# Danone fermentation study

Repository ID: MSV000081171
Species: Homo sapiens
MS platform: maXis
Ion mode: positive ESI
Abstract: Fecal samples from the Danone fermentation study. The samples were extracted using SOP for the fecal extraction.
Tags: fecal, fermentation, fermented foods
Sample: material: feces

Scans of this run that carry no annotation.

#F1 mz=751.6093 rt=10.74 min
{[341.1983, 3] [365.1324, 5] [471.3008, 4] [706.1593, 3] [706.4911, 10] [706.8130, 3] [725.1610, 4] [725.4912, 5] [725.8215, 5] [726.1543, 4] [748.5179, 8] [748.5911, 3] [748.8481, 4] [749.1548, 3] [749.5088, 7] [749.5524, 4] [749.8403, 14] [751.6047, 100]}

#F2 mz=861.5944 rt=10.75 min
{[87.0433, 4] [99.0791, 4] [175.1332, 4] [447.2902, 5] [496.8275, 4] [554.3702, 8] [583.3864, 4] [679.4594, 4] [803.2208, 6] [803.5634, 7] [853.5943, 6] [857.6658, 9] [858.6541, 5] [859.2774, 18] [859.6127, 18] [859.7003, 4] [859.9467, 20] [861.5967, 100]}

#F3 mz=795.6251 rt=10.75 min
{[87.0434, 4] [99.0782, 4] [175.1332, 5] [309.2774, 4] [310.2798, 4] [389.2488, 4] [438.2883, 5] [467.3066, 5] [496.3214, 6] [496.8272, 4] [525.3568, 5] [554.3704, 4] [612.9232, 4] [679.4540, 5] [737.4955, 7] [792.5472, 5] [793.4879, 23] [795.6318, 100]}

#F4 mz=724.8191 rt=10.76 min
{[81.0294, 5] [87.0418, 18] [175.1335, 7] [186.1259, 5] [244.1684, 5] [258.1656, 4] [331.2236, 4] [467.2992, 5] [685.4343, 28] [686.4387, 9] [706.1464, 10] [706.4868, 16] [706.8376, 8] [721.5038, 8] [721.5800, 6] [722.5143, 5] [723.1674, 24] [724.8194, 100]}

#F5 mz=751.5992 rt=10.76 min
{[163.1075, 3] [725.1493, 10] [725.5040, 8] [725.8292, 8] [726.1032, 2] [726.1857, 4] [726.2921, 2] [726.4731, 3] [748.1694, 5] [748.4976, 9] [748.5493, 3] [748.8337, 2] [749.0251, 3] [749.5145, 14] [749.5750, 4] [749.8217, 7] [749.9651, 5] [751.6046, 100]}

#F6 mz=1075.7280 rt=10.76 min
{[87.0415, 20] [216.1705, 4] [233.1763, 4] [498.2208, 3] [622.4156, 6] [853.5806, 4] [1026.6998, 3] [1047.7155, 8] [1048.2427, 9] [1048.7395, 4] [1052.7322, 8] [1053.2183, 9] [1053.7367, 6] [1054.2052, 3] [1072.8009, 4] [1073.2643, 16] [1073.7449, 24] [1075.7238, 100]}

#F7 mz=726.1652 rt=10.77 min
{[81.0286, 7] [87.0426, 15] [117.0892, 8] [233.1736, 6] [383.2631, 6] [679.4561, 7] [685.4335, 30] [686.4391, 15] [706.1486, 16] [706.4794, 12] [706.8102, 6] [718.1678, 7] [723.1599, 11] [723.4974, 20] [723.8442, 20] [724.1787, 15] [724.5110, 13] [726.1624, 100]}

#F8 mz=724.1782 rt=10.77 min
{[81.0283, 24] [87.0422, 85] [117.0894, 35] [203.1267, 22] [283.2623, 50] [284.2704, 28] [438.2830, 23] [447.2937, 23] [505.3282, 19] [563.3911, 21] [685.4349, 100] [686.4450, 30] [706.1506, 26] [706.4933, 38] [706.8256, 27] [721.4977, 21] [722.4999, 21] [724.1763, 78]}

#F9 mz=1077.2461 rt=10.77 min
{[87.0428, 6] [1047.7424, 9] [1048.2284, 5] [1048.7358, 5] [1073.2443, 9] [1073.7513, 17] [1074.2389, 14] [1074.3156, 8] [1074.7753, 9] [1075.2529, 11] [1075.7339, 100] [1077.2483, 80]}

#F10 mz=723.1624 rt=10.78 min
{[87.0413, 54] [117.0896, 62] [175.1317, 32] [233.1740, 26] [267.1778, 32] [283.2634, 41] [363.9118, 29] [467.3093, 28] [496.3333, 25] [679.4638, 27] [685.4304, 100] [686.4380, 35] [720.4797, 29] [720.5927, 37] [720.6349, 34] [721.4648, 32] [721.5052, 46] [723.1630, 65]}

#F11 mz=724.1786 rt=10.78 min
{[87.0418, 56] [99.0799, 38] [117.0891, 36] [175.1317, 28] [233.1707, 30] [244.1655, 25] [267.1746, 32] [283.2632, 36] [305.8692, 30] [325.2165, 30] [438.2829, 26] [447.2939, 26] [685.4307, 100] [686.4347, 30] [706.1480, 30] [720.6349, 31] [721.5039, 38] [724.1770, 92]}

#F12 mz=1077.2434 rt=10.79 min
{[87.0441, 8] [117.0896, 9] [203.1291, 5] [795.5412, 3] [853.5690, 4] [939.6189, 4] [1047.7156, 3] [1047.7701, 4] [1048.2317, 5] [1073.2485, 14] [1073.7529, 9] [1074.2612, 12] [1074.7684, 15] [1075.1305, 3] [1075.2755, 10] [1075.6056, 6] [1075.7241, 67] [1077.2482, 100]}

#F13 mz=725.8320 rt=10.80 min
{[81.0291, 3] [87.0435, 4] [117.0884, 6] [186.1234, 3] [306.2071, 2] [325.2148, 3] [389.2491, 2] [447.2914, 3] [563.3705, 3] [685.4331, 10] [686.4442, 4] [706.1530, 3] [706.4803, 2] [723.1633, 6] [723.4999, 5] [723.8391, 12] [724.1789, 12] [725.8312, 100]}

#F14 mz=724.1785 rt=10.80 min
{[87.0427, 58] [99.0793, 32] [117.0892, 32] [175.1322, 23] [244.1641, 20] [267.1754, 24] [283.2605, 35] [389.2447, 23] [447.2880, 39] [525.3547, 20] [525.8549, 20] [554.3690, 22] [679.4564, 28] [685.4359, 78] [686.4362, 45] [721.5062, 24] [721.6290, 22] [724.1777, 100]}

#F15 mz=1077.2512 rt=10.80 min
{[87.0422, 6] [101.0940, 3] [261.1681, 2] [737.4959, 3] [795.5339, 5] [1047.7280, 3] [1048.2347, 3] [1052.7336, 2] [1073.2440, 5] [1073.6682, 2] [1073.7556, 8] [1074.2614, 15] [1074.4360, 2] [1074.5554, 2] [1074.7773, 11] [1075.2728, 6] [1075.7253, 51] [1077.2476, 100]}

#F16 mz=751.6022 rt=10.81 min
{[87.0413, 3] [233.0698, 2] [310.2901, 3] [365.1361, 3] [725.1408, 3] [725.4894, 8] [725.8325, 11] [726.1638, 13] [726.4930, 5] [742.8570, 2] [747.6275, 2] [748.5131, 8] [748.8326, 3] [749.0130, 3] [749.2792, 2] [749.5055, 8] [749.8359, 6] [751.6044, 100]}

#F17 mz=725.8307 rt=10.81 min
{[87.0425, 3] [117.0905, 3] [175.1297, 2] [267.1761, 3] [305.8722, 3] [325.2184, 3] [389.2497, 2] [438.2873, 2] [505.3357, 2] [621.4233, 3] [685.4313, 6] [686.4365, 2] [706.1486, 3] [723.1747, 3] [723.4957, 4] [723.8346, 7] [724.1783, 11] [725.8304, 100]}

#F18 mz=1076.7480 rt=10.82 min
{[81.0308, 2] [87.0432, 4] [115.0712, 2] [117.0902, 3] [233.1717, 2] [457.2794, 2] [561.3778, 2] [737.4955, 3] [853.5900, 3] [911.6219, 2] [1033.1328, 2] [1053.2152, 4] [1053.7123, 2] [1073.2334, 6] [1073.7461, 8] [1074.2753, 10] [1074.7716, 13] [1076.7468, 100]}

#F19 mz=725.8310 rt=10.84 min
{[99.0785, 2] [117.0900, 3] [175.1326, 2] [215.1461, 2] [267.1757, 3] [305.8693, 3] [389.2514, 2] [447.2921, 2] [467.3074, 2] [505.3331, 2] [621.4150, 2] [679.4633, 2] [685.4343, 5] [686.4344, 2] [718.5067, 2] [723.8430, 7] [724.1762, 9] [725.8307, 100]}

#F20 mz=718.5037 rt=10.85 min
{[87.0434, 53] [99.0791, 31] [115.0743, 37] [117.0901, 68] [175.1311, 29] [247.8284, 68] [363.9097, 30] [409.2690, 38] [447.2950, 39] [467.3099, 77] [496.3304, 49] [505.3318, 51] [525.3512, 64] [554.3694, 31] [563.3727, 34] [679.4600, 48] [715.4801, 100] [715.8216, 56]}

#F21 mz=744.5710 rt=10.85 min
{[87.0422, 11] [117.0903, 10] [131.0691, 15] [157.1214, 10] [175.1264, 9] [309.2714, 25] [676.5884, 100] [677.5922, 53] [678.5843, 14] [724.9830, 9] [725.4974, 75] [725.8246, 65] [726.1231, 10] [726.1721, 45] [741.4992, 16] [742.5245, 18] [742.5664, 10] [744.5719, 19]}

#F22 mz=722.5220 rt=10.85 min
{[87.0430, 71] [117.0898, 100] [175.1295, 53] [186.1222, 66] [247.8292, 53] [273.1843, 53] [389.2490, 67] [409.2638, 59] [438.2894, 91] [447.2910, 53] [467.3033, 63] [496.3286, 67] [505.3348, 69] [525.3524, 60] [554.3687, 53] [563.3811, 61] [679.4551, 61] [685.4349, 79]}

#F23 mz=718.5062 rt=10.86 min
{[81.0304, 35] [99.0804, 27] [115.0766, 31] [117.0891, 100] [175.1311, 31] [233.1750, 35] [247.8270, 45] [267.1827, 33] [283.2636, 48] [389.2488, 36] [409.2715, 30] [438.2877, 52] [447.2893, 50] [467.3077, 64] [496.3204, 27] [505.3330, 59] [563.3767, 55] [715.8225, 29]}

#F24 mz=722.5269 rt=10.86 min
{[99.0784, 72] [117.0890, 100] [157.1231, 39] [175.1322, 87] [305.8724, 58] [389.2483, 58] [409.2673, 67] [438.2909, 45] [447.2929, 86] [467.3035, 76] [496.3286, 40] [505.3336, 75] [525.3498, 74] [563.3740, 77] [621.4133, 71] [679.4596, 58] [685.4307, 46] [719.4903, 51]}

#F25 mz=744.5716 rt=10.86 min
{[309.2760, 30] [621.4105, 12] [676.5093, 11] [676.5811, 100] [677.5839, 53] [678.5955, 17] [698.5737, 10] [725.4977, 54] [725.8343, 75] [726.1596, 63] [726.5060, 22] [726.8395, 21] [740.6065, 9] [741.5590, 11] [742.4896, 22] [742.6025, 9] [742.8412, 13] [742.9919, 16]}

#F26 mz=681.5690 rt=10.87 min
{[117.0904, 4] [337.1030, 64] [338.1089, 19] [365.1345, 100] [366.1377, 20] [367.1451, 5] [678.4142, 7] [679.4539, 5] [681.5613, 47]}

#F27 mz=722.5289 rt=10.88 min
{[117.0886, 78] [175.1319, 54] [215.1478, 64] [233.1744, 60] [267.1765, 72] [305.8719, 60] [306.2043, 55] [389.2492, 56] [409.2699, 58] [438.2849, 100] [447.2914, 94] [467.3082, 81] [496.3294, 69] [505.3337, 69] [525.3468, 57] [563.3763, 55] [679.4555, 59] [685.4326, 68]}

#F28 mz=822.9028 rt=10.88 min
{[81.0291, 8] [87.0424, 10] [157.1220, 8] [467.3215, 9] [583.9062, 8] [725.8337, 9] [726.1511, 9] [751.5752, 8] [803.2124, 17] [803.8925, 11] [815.5834, 9] [819.5850, 8] [819.8936, 12] [820.2471, 16] [820.5670, 30] [820.9247, 9] [821.2599, 24] [822.9036, 100]}

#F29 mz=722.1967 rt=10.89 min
{[99.0793, 58] [117.0892, 100] [215.1431, 46] [233.1747, 53] [244.1636, 45] [305.8711, 64] [325.2182, 47] [363.9096, 46] [389.2481, 82] [438.7843, 66] [447.2917, 71] [467.3098, 68] [496.3313, 58] [505.3335, 75] [563.3751, 65] [621.4185, 54] [679.4568, 94] [680.4619, 46]}

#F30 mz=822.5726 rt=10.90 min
{[81.0296, 5] [87.0419, 8] [175.1338, 5] [305.8678, 5] [525.3460, 7] [685.4375, 7] [725.8325, 7] [737.4999, 5] [797.5201, 5] [803.2195, 11] [803.5527, 6] [819.5850, 7] [819.8992, 15] [820.2274, 15] [820.4935, 9] [820.5773, 31] [820.9153, 29] [822.5632, 100]}

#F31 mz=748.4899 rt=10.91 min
{[615.5975, 7] [677.5852, 7] [725.4944, 100] [725.8270, 85] [726.1678, 81] [726.4991, 55] [726.8324, 18] [744.5027, 20] [744.8398, 32] [745.1694, 40] [745.5130, 12] [745.5664, 14] [745.8595, 9] [746.4087, 7] [746.5012, 8] [746.5754, 9] [746.6451, 14] [748.4843, 13]}

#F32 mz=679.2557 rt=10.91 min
{[337.1026, 46] [338.1040, 8] [365.1349, 100] [366.1374, 21] [677.4054, 12]}

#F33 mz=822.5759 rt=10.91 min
{[117.0898, 5] [175.1368, 5] [200.1203, 4] [438.2854, 4] [496.3352, 4] [496.8408, 6] [615.5772, 7] [725.8243, 4] [786.5230, 7] [802.8807, 5] [803.5601, 4] [819.5991, 8] [820.2297, 9] [820.5681, 16] [820.8444, 5] [820.9036, 10] [821.0474, 5] [822.5667, 100]}

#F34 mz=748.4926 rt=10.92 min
{[83.0620, 7] [309.2788, 12] [615.5943, 7] [676.5762, 7] [725.4986, 96] [725.8355, 100] [726.1636, 68] [726.5012, 65] [726.8382, 13] [726.8894, 7] [727.4810, 6] [744.5117, 27] [744.8321, 35] [745.1756, 25] [745.5013, 12] [745.5625, 9] [746.6464, 7] [748.4860, 8]}

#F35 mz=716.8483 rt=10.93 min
{[99.0790, 51] [101.0932, 51] [117.0898, 100] [175.1321, 57] [233.1716, 48] [247.8269, 70] [267.1819, 61] [351.2173, 39] [389.2525, 56] [409.2632, 67] [438.2885, 73] [447.2922, 69] [467.3042, 67] [496.3272, 80] [505.3383, 60] [525.3477, 62] [554.3718, 46] [563.3762, 58]}

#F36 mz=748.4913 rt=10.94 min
{[309.2798, 11] [337.1086, 4] [365.1328, 5] [703.5200, 6] [725.3925, 5] [725.4971, 70] [725.8320, 100] [726.1661, 65] [726.5049, 19] [726.8342, 7] [727.1703, 6] [744.5066, 9] [744.8297, 13] [745.1743, 23] [745.5144, 8] [745.8430, 9] [746.5529, 5] [746.6464, 9]}

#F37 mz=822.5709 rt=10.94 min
{[117.0895, 10] [175.1339, 9] [273.1858, 6] [286.8662, 5] [389.2441, 14] [583.3989, 7] [615.5803, 6] [725.8275, 10] [802.8871, 9] [803.2154, 7] [803.5485, 6] [819.5406, 5] [819.8944, 11] [820.2368, 12] [820.5668, 28] [820.9167, 29] [821.0349, 6] [822.5656, 100]}

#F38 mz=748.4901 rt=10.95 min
{[309.2770, 5] [615.5692, 4] [725.4983, 79] [725.7470, 5] [725.8298, 100] [726.1675, 48] [726.5013, 30] [726.8369, 14] [727.1740, 4] [744.4974, 24] [744.8320, 29] [745.1703, 24] [745.5078, 21] [745.8380, 9] [748.4965, 9]}

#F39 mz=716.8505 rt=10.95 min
{[81.0295, 51] [99.0793, 100] [117.0900, 96] [175.1310, 71] [247.8299, 53] [305.8707, 64] [325.2170, 60] [331.2096, 56] [380.2473, 81] [389.2523, 53] [409.2647, 72] [438.2835, 92] [447.2910, 87] [467.3012, 78] [496.3285, 78] [496.8334, 58] [563.3757, 66] [679.4599, 54]}

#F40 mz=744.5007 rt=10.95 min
{[81.0297, 8] [87.0425, 14] [247.8238, 6] [309.2813, 14] [505.3366, 6] [676.5838, 9] [725.4929, 81] [725.7601, 8] [725.8301, 95] [726.1660, 77] [726.4990, 30] [741.1810, 11] [742.0358, 7] [742.5091, 30] [742.8549, 33] [742.9113, 9] [742.9810, 7] [744.5020, 100]}

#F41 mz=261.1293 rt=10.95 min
{[90.9746, 11] [130.0569, 3] [167.0672, 3] [225.1498, 3] [259.2632, 2] [261.1304, 100]}

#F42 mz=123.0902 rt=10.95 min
{[95.0130, 4] [123.0899, 100]}

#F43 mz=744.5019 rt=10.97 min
{[81.0310, 9] [87.0420, 16] [99.0817, 8] [229.1391, 6] [309.2809, 8] [310.2831, 7] [496.3248, 7] [725.5000, 77] [725.8287, 100] [726.1707, 56] [726.4995, 21] [726.8340, 11] [741.1653, 7] [742.0078, 14] [742.1598, 8] [742.5103, 40] [742.8494, 27] [744.5056, 99]}

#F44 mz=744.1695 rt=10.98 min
{[81.0307, 12] [87.0409, 13] [99.0790, 6] [115.0760, 5] [145.0830, 8] [175.1315, 8] [203.1287, 9] [215.1564, 5] [387.2389, 5] [725.5010, 70] [725.8289, 79] [726.1649, 58] [726.2644, 6] [726.5021, 12] [726.8342, 12] [741.5174, 5] [742.5142, 27] [744.1706, 100]}

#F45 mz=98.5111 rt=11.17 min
{[77.9972, 13] [87.0035, 90] [87.1115, 5] [88.0039, 17] [88.9531, 8] [89.9357, 4] [90.9461, 11] [95.0083, 5] [96.0082, 100] [97.0090, 50]}

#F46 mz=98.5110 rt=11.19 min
{[77.9988, 6] [80.9706, 11] [85.9833, 5] [86.0051, 8] [87.0024, 100] [88.0029, 16] [96.0079, 49] [97.0076, 20]}

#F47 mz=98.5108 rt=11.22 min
{[77.9978, 20] [82.9953, 4] [86.9511, 7] [87.0028, 100] [89.9619, 4] [90.9467, 12] [96.0073, 78] [97.0073, 6]}

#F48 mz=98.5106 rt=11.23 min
{[87.0028, 100] [96.0077, 78] [97.0087, 10]}

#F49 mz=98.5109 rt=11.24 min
{[77.9994, 22] [87.0032, 100] [90.9461, 13] [96.0088, 64] [97.0098, 16]}

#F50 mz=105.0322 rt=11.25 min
{[77.0377, 23] [95.0504, 11] [105.0322, 100]}

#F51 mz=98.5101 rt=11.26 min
{[77.9984, 7] [87.0029, 100] [90.9461, 6] [95.0111, 9] [96.0090, 99] [97.0074, 6]}

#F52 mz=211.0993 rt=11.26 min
{[105.0327, 22] [106.0368, 9] [128.9653, 4] [149.0255, 4] [149.0596, 100] [150.0593, 14] [150.9899, 6] [168.0148, 6] [170.9102, 13] [172.9190, 6] [181.9874, 4] [186.8392, 5] [188.9184, 11] [189.9224, 6] [189.9579, 5] [191.9098, 5] [193.9269, 8] [195.9739, 5]}

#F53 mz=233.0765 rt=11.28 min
{[105.0381, 9] [136.9302, 6] [141.9605, 6] [148.9703, 6] [169.9181, 16] [170.9098, 10] [184.9231, 5] [188.9244, 21] [191.9358, 9] [193.9304, 11] [209.0712, 7] [210.9423, 10] [211.9381, 53] [215.0185, 11] [215.7472, 8] [218.0706, 11] [219.9287, 7] [233.0756, 100]}

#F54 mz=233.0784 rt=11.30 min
{[105.0344, 21] [106.0266, 6] [131.9738, 11] [152.9056, 6] [160.9934, 9] [163.0756, 7] [163.9382, 6] [170.9120, 15] [180.9086, 11] [188.9256, 19] [193.9289, 24] [197.0135, 6] [206.9355, 7] [210.9338, 12] [211.9456, 28] [218.0756, 11] [227.9559, 7] [233.0762, 100]}

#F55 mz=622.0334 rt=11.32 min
{[77.0389, 6] [105.0310, 5] [148.9907, 6] [150.0610, 10] [241.9477, 6] [245.9374, 8] [247.9402, 7] [329.9594, 7] [367.0019, 5] [413.9717, 7] [414.9639, 6] [456.9865, 6] [475.7076, 5] [476.7332, 5] [540.0093, 6] [558.0109, 15] [583.1629, 6] [622.0294, 100]}

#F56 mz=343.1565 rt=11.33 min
{[105.0334, 31] [163.0744, 100] [164.0794, 11]}

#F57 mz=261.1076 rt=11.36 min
{[172.9590, 4] [174.8815, 5] [178.1273, 4] [178.9521, 4] [204.9314, 5] [207.1372, 4] [214.9302, 11] [215.9104, 5] [218.9276, 4] [219.9241, 5] [227.9130, 6] [237.8978, 6] [238.9326, 5] [249.1407, 5] [255.9604, 6] [258.8972, 6] [261.1073, 100]}

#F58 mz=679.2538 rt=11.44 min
{[105.0328, 7] [163.0806, 9] [296.8774, 7] [304.1061, 10] [337.1035, 80] [338.1032, 17] [365.1347, 100] [366.1339, 34] [384.7563, 8] [391.8153, 8] [456.7222, 8] [479.0770, 8] [503.2652, 13] [551.3046, 8] [623.2498, 8] [623.7392, 7] [636.6630, 7] [645.8309, 9]}

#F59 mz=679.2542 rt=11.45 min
{[294.0049, 10] [337.1000, 51] [338.1072, 12] [338.8752, 8] [365.1361, 100] [366.0749, 7] [366.1397, 51] [473.0542, 11] [502.7953, 8] [507.3192, 10] [542.8537, 10] [549.4853, 9] [603.7049, 8] [604.5961, 14] [605.1749, 8] [626.6816, 8] [631.5237, 8] [638.1228, 8]}

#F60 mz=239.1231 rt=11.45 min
{[105.0307, 92] [149.0614, 12] [162.8924, 7] [163.0737, 100] [163.1012, 16] [164.0758, 8] [170.9966, 8] [181.9193, 10] [186.9421, 9] [188.9224, 20] [192.9036, 9] [197.9822, 7] [209.9476, 9] [211.9504, 19] [216.9126, 7] [221.1186, 15] [229.0365, 8] [235.9451, 7]}

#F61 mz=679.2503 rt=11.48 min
{[127.0791, 5] [141.1312, 5] [233.0872, 4] [337.1015, 57] [338.1106, 15] [339.1091, 7] [365.0966, 8] [365.1364, 100] [366.1388, 30] [367.1183, 6] [463.9954, 6] [478.2559, 5] [480.0832, 5] [517.8406, 5] [574.4918, 5]}

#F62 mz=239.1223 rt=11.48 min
{[105.0319, 44] [117.0913, 11] [123.0450, 10] [160.9893, 6] [163.0744, 100] [164.0787, 10] [170.9144, 8] [174.8944, 6] [178.9493, 6] [180.9349, 11] [193.9254, 16] [195.0493, 6] [209.0608, 6] [211.9366, 24] [212.9363, 5] [229.9573, 5] [233.9205, 14] [239.1199, 10]}

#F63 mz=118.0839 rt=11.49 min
{[76.9334, 16] [94.9423, 6] [118.0846, 100]}

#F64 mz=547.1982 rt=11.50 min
{[98.0693, 4] [133.9662, 4] [145.0084, 4] [211.0920, 5] [229.9231, 5] [233.0794, 12] [240.9774, 4] [337.1028, 100] [338.1000, 11] [340.0444, 5] [350.2004, 5] [382.9876, 5] [395.3727, 7] [418.7651, 5] [451.0326, 6] [497.7641, 4] [501.0843, 6] [526.9951, 9]}

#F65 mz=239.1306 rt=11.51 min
{[105.0312, 31] [149.0589, 5] [154.9657, 6] [160.9384, 4] [163.0746, 100] [164.0802, 4] [170.9090, 7] [171.9249, 6] [178.9511, 10] [188.9227, 5] [193.9320, 6] [195.1192, 6] [204.9569, 5] [209.0264, 4] [211.9381, 20] [214.9429, 5] [215.9356, 6] [230.9928, 4]}

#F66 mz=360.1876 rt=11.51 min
{[105.0323, 29] [163.0751, 100] [164.0746, 13] [278.8544, 4] [314.8757, 5] [314.8994, 5] [332.8795, 5]}

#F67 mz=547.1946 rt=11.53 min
{[136.9267, 5] [233.0391, 4] [233.0780, 16] [266.9297, 5] [306.8463, 6] [325.8277, 4] [337.0655, 14] [337.1039, 100] [338.1122, 17] [339.1069, 5] [387.0580, 4] [468.9200, 4] [473.2418, 4] [489.7648, 5] [496.8644, 4] [512.4991, 5] [526.9974, 19]}

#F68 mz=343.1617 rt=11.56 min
{[105.0329, 27] [163.0738, 100] [164.0770, 12]}

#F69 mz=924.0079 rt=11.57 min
{[565.9635, 4] [677.9754, 10] [789.9881, 8] [922.0088, 100]}

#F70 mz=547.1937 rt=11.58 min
{[149.0611, 5] [233.0766, 20] [334.2911, 4] [337.0688, 8] [337.1059, 100] [338.1127, 19] [513.2780, 4]}

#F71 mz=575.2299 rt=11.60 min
{[83.0221, 7] [105.0261, 7] [137.9319, 6] [149.0589, 18] [163.0755, 10] [261.1067, 42] [262.1113, 9] [337.1054, 75] [337.3020, 9] [338.1155, 17] [338.8679, 8] [339.1116, 6] [365.1346, 100] [366.1481, 13] [421.8750, 8] [483.7648, 7] [492.8044, 7] [556.9421, 7]}

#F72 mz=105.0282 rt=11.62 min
{[77.0361, 87] [95.0463, 100]}

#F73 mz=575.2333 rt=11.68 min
{[183.0969, 6] [233.0827, 26] [261.1067, 33] [265.1471, 6] [334.1069, 8] [337.0656, 22] [337.1068, 84] [338.1062, 23] [339.1140, 6] [365.1341, 100] [366.1417, 31] [414.2706, 7] [479.5272, 7] [482.3350, 7] [495.1155, 7] [502.2904, 7] [505.2245, 7] [557.9694, 6]}

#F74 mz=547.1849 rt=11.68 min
{[230.0460, 4] [233.0807, 13] [337.1053, 100] [338.1046, 31] [451.0467, 6]}
